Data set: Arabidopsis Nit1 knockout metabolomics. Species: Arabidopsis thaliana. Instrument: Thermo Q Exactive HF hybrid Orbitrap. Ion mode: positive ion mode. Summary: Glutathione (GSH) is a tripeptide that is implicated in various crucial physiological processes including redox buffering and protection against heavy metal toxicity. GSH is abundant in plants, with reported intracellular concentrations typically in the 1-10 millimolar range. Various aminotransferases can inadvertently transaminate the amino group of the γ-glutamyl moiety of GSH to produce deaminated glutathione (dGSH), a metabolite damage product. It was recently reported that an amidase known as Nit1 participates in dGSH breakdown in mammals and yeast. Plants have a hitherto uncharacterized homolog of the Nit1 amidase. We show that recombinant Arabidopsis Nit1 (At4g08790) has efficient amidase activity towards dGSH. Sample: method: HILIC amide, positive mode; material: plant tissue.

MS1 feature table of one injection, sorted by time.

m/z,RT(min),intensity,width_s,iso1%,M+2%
336.1642,1.38,2.2e6,3,-,-
164.0708,1.38,1.9e6,3,-,-
524.1771,1.38,1.7e6,2,21,-
102.1279,1.39,5.3e6,18,-,-
144.9824,1.39,5.0e6,5,-,-
149.0746,1.39,3.4e6,1,-,-
130.1592,1.39,2.5e6,19,-,-
146.9805,1.39,2.3e6,9,6,-
603.2823,1.39,1.6e6,2,38,-
221.0924,1.40,1.0e7,2,12,-
432.2810,1.40,5.5e6,2,20,4
279.1378,1.40,4.2e6,2,12,4
164.0742,1.40,2.7e6,4,7,-
176.0708,1.40,1.3e6,2,-,-
261.1271,1.40,1.2e6,2,15,-
834.5407,1.40,3.3e6,4,50,-
476.3073,1.40,2.8e6,3,25,3
836.5554,1.40,1.7e6,3,46,19
111.0555,1.40,1.4e6,2,-,-
92.0370,1.41,1.2e6,5,6,-
89.0711,1.42,7.3e6,2,3,-
181.0974,1.42,1.9e6,2,-,-
520.3337,1.42,1.3e6,3,27,7
168.1233,1.43,6.4e6,2,6,-
284.3316,1.43,4.4e6,2,19,2
252.0185,1.44,5.0e6,3,7,12
194.0307,1.44,1.5e6,2,-,-
128.0708,1.44,1.1e6,2,-,-
88.0759,1.44,3.8e6,5,-,-
410.1308,1.44,2.2e6,4,21,12
146.0604,1.45,2.7e6,5,12,-
203.1103,1.45,2.2e6,3,9,5
209.0777,1.46,1.5e6,3,-,-
118.0864,1.47,2.3e6,2,6,-
199.1888,1.47,1.3e6,108,-,-
118.0653,1.48,1.7e6,8,-,-
144.9823,1.50,3.3e6,2,-,-
144.9823,1.54,5.5e6,2,-,-
146.9805,1.54,2.5e6,2,-,-
166.0357,1.54,2.4e6,3,5,9
191.0817,1.57,5.7e6,3,10,-
88.0758,1.57,3.6e6,2,-,-
103.9556,1.57,2.0e6,2,-,-
121.9664,1.58,1.9e6,3,-,-
61.0400,1.58,1.2e6,5,-,-
105.9539,1.58,1.1e6,3,-,-
116.0708,1.59,1.7e6,5,6,-
322.0926,1.60,1.6e6,6,18,-
470.2028,1.60,1.5e6,5,28,-
169.0974,1.61,1.8e6,3,9,-
174.1128,1.62,2.5e6,4,8,-
633.2928,1.62,1.7e6,9,36,9
104.0708,1.62,3.1e6,3,5,-
195.1230,1.62,1.5e6,7,8,-
137.0633,1.63,1.3e6,3,-,-
151.0790,1.64,3.8e6,3,8,4
118.0653,1.65,1.8e6,12,-,-
123.0554,1.66,1.5e6,5,-,-
123.0476,1.66,1.2e6,3,-,-
96.0445,1.68,1.5e6,2,5,-
121.0398,1.69,6.9e6,8,6,-
290.0697,1.71,1.7e6,5,14,4
813.2586,1.71,1.3e6,16,-,-
244.1183,1.71,1.3e6,3,14,-
535.1818,1.73,4.6e6,9,28,6
808.3032,1.73,4.1e6,9,42,12
146.0636,1.73,3.9e6,10,-,-
225.1349,1.74,1.9e6,3,11,-
116.0708,1.74,1.7e6,10,-,-
206.1213,1.76,4.9e6,3,9,5
87.0555,1.77,1.5e6,3,-,-
104.0708,1.77,1.3e6,7,-,-
278.1504,1.78,1.3e6,6,14,-
387.2019,1.80,1.5e6,4,22,-
137.0630,1.84,3.3e6,2,-,-
303.1344,1.84,2.8e6,4,17,2
119.0527,1.87,1.9e6,3,5,5
91.0544,1.88,1.3e6,2,-,-
102.1280,1.90,3.4e6,3,-,-
146.0813,1.91,1.3e6,3,-,-
122.0966,1.91,4.9e6,3,8,-
146.0636,1.91,3.7e6,69,-,-
202.1262,1.92,3.0e6,5,13,5
163.1330,1.92,2.1e6,77,-,-
100.0758,1.93,8.8e6,3,-,-
118.0652,1.94,9.7e6,4,10,-
147.0442,1.94,9.1e6,2,10,-
91.0543,1.94,7.3e6,4,8,-
137.0599,1.94,3.6e6,7,-,-
419.1554,1.94,2.9e6,5,21,-
179.0704,1.94,2.4e6,4,13,-
430.3899,1.94,1.8e6,3,23,-
119.0493,1.94,1.5e6,4,-,-
144.1748,1.94,1.2e6,3,-,-
100.0759,1.95,8.2e6,4,-,-
201.1422,1.95,4.1e6,3,14,3
146.9805,1.95,2.5e6,6,-,-
155.0703,1.95,3.3e6,2,-,-
180.1020,1.96,1.4e6,3,-,-
109.0432,1.98,4.6e6,5,-,-
123.0442,1.98,2.2e6,3,4,-
155.0704,1.98,6.3e6,4,10,-
133.1013,1.98,4.6e6,5,-,-
105.0337,1.98,2.2e6,5,4,-
225.0758,1.98,2.2e6,5,12,-
95.0493,1.98,1.8e6,7,4,-
168.0657,1.99,1.3e6,35,-,-
144.9823,2.01,8.4e6,8,-,-
144.9823,2.03,1.0e7,2,-,-
179.0739,2.03,6.7e6,3,8,4
161.0632,2.03,5.3e6,3,8,-
369.1913,2.03,4.1e6,4,20,-
146.0602,2.03,2.3e6,4,10,-
207.0768,2.03,2.1e6,3,12,-
107.0856,2.03,1.7e6,2,-,-
127.1231,2.03,1.4e6,2,-,-
402.3583,2.03,1.2e6,4,25,-
223.1331,2.04,1.0e7,4,13,-
376.1007,2.04,1.8e6,4,19,-
174.0552,2.04,1.7e6,4,11,-
354.1187,2.04,1.2e6,5,28,-
183.0654,2.04,1.2e6,5,-,-
432.2597,2.05,1.9e6,6,24,-
526.2653,2.07,7.5e6,6,31,5
165.1276,2.07,6.7e6,5,13,-
302.1602,2.07,6.6e6,4,15,2
387.2018,2.07,6.3e6,6,21,4
189.1276,2.07,4.9e6,5,12,-
183.1382,2.07,3.8e6,5,14,-
107.0857,2.07,3.3e6,5,9,-
147.1169,2.07,2.9e6,6,13,-
149.0963,2.07,2.3e6,6,10,-
167.1068,2.07,2.1e6,6,10,-
123.0805,2.07,2.1e6,3,-,-
425.1576,2.07,1.5e6,5,25,-
335.1606,2.07,1.3e6,7,-,-
105.0700,2.07,1.2e6,4,14,-
137.0962,2.08,4.8e6,3,-,-
285.0972,2.08,3.4e6,5,13,-
409.1838,2.08,3.1e6,5,16,-
180.0868,2.08,2.3e6,5,6,-
86.0601,2.08,1.7e6,2,-,-
136.0618,2.09,1.3e6,2,-,-
88.0758,2.10,3.8e6,27,-,-
123.0806,2.10,1.7e6,3,-,-
146.0813,2.11,5.7e6,4,7,13
100.0759,2.11,7.5e6,3,-,-
86.0602,2.11,5.9e6,3,7,-
136.0619,2.12,8.9e6,2,-,-
155.1544,2.12,7.5e6,3,9,-
393.1889,2.12,3.0e6,3,18,-
195.0623,2.12,2.8e6,3,-,-
149.1327,2.12,2.6e6,3,11,-
118.0653,2.12,2.5e6,9,-,-
135.0805,2.12,2.5e6,3,-,-
74.5225,2.12,2.2e6,4,-,-
416.2647,2.12,2.2e6,3,24,-
280.1394,2.12,2.1e6,5,10,-
409.1629,2.12,1.9e6,2,20,-
142.9998,2.12,1.8e6,8,-,-
310.1323,2.12,1.7e6,5,19,-
121.1013,2.12,1.7e6,6,-,-
101.0599,2.12,1.5e6,4,-,-
74.5239,2.12,1.4e6,4,-,-
263.1129,2.12,1.3e6,3,-,-
421.1472,2.12,1.2e6,3,20,-
441.1374,2.12,1.2e6,2,-,-
438.0940,2.13,2.1e6,3,16,-
158.0272,2.14,4.3e6,3,-,-
103.9557,2.14,1.8e6,5,-,-
121.9663,2.14,1.6e6,3,-,-
319.1504,2.17,4.9e6,5,14,-
366.2127,2.17,4.8e6,6,17,-
197.1175,2.17,2.6e6,4,13,-
376.1971,2.17,2.5e6,4,20,-
187.1332,2.17,1.5e6,5,-,-
250.0937,2.17,1.1e6,3,-,-
268.1394,2.17,1.3e6,4,-,-
266.1602,2.20,1.3e6,4,-,-
175.1484,2.20,3.2e6,4,13,-
207.1019,2.20,3.1e6,3,12,-
336.2021,2.20,3.1e6,2,16,-
533.2424,2.20,2.1e6,4,27,-
380.1819,2.20,1.7e6,6,-,-
385.1862,2.20,1.6e6,5,-,-
133.0523,2.20,1.6e6,4,-,-
139.1119,2.20,1.4e6,4,-,-
182.0815,2.20,1.3e6,5,-,-
193.0862,2.20,1.1e6,2,-,-
288.1446,2.24,6.8e6,5,12,-
431.3929,2.24,5.0e6,6,24,4
239.1281,2.24,2.6e6,4,16,-
269.1023,2.24,1.4e6,6,13,-
197.0923,2.24,1.2e6,4,-,-
418.2078,2.26,4.3e6,6,22,-
345.1451,2.26,2.8e6,5,-,-
227.1281,2.26,2.0e6,7,14,-
363.1560,2.26,1.8e6,4,23,-
528.2812,2.26,1.4e6,6,-,-
243.0979,2.27,3.2e6,4,10,-
